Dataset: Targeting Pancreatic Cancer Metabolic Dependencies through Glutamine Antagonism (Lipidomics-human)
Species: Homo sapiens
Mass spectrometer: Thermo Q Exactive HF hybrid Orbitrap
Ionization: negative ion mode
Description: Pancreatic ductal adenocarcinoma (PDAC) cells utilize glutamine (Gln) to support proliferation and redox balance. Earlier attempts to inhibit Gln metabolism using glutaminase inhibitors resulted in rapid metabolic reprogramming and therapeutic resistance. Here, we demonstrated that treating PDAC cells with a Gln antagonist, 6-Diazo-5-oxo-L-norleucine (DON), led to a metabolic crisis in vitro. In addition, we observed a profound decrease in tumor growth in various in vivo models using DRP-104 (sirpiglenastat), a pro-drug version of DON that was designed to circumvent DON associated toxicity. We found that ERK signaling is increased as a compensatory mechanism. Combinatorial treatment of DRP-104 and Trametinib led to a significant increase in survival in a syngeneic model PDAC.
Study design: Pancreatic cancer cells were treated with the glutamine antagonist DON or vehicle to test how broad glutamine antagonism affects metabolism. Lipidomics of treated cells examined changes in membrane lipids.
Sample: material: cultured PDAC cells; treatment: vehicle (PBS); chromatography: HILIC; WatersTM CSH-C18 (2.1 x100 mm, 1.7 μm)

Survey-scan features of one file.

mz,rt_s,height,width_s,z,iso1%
266.0889,351,3.5e4,18,1,13
121.5191,351,2.3e4,10,-,-
121.4743,351,2.1e4,9,-,-
94.9631,352,4.6e4,7,-,-
328.0629,353,4.1e4,18,-,-
133.0509,353,3.3e4,21,-,-
186.0777,353,3.3e4,19,-,-
533.1845,353,3.1e4,16,1,20
121.4761,353,3.0e4,19,-,-
157.0513,353,2.7e4,18,-,-
159.0671,353,2.0e4,7,-,-
94.9959,355,4.8e4,13,-,-
302.0655,355,4.7e4,20,1,11
135.0427,355,3.2e4,16,-,-
399.1080,355,3.0e4,14,-,-
160.0602,355,2.9e4,17,-,-
403.1150,355,2.1e4,16,-,-
77.7469,355,2.0e4,12,-,-
114.9356,356,5.3e4,8,-,-
77.7477,356,1.9e4,17,-,-
94.9626,357,5.2e4,9,-,-
106.0203,357,4.1e4,13,-,-
218.0442,357,2.9e4,17,-,-
160.0610,357,2.8e4,20,-,-
147.0669,357,2.1e4,37,-,-
114.9351,360,6.7e4,17,-,-
136.0508,361,2.1e4,30,-,-
199.0758,361,1.8e4,33,-,-
429.0713,363,5.4e4,28,1,23
121.5211,363,2.5e4,13,-,-
121.4769,364,2.4e4,17,-,-
77.7704,364,2.0e4,7,-,-
77.7478,364,1.9e4,7,-,-
240.0844,365,3.0e4,21,-,-
134.8643,365,2.6e4,32,-,-
124.0311,367,2.5e4,11,-,-
94.9914,367,1.8e4,26,-,-
96.9761,368,6.3e4,47,-,-
77.7491,368,1.8e4,5,-,-
170.9960,369,4.9e4,35,-,-
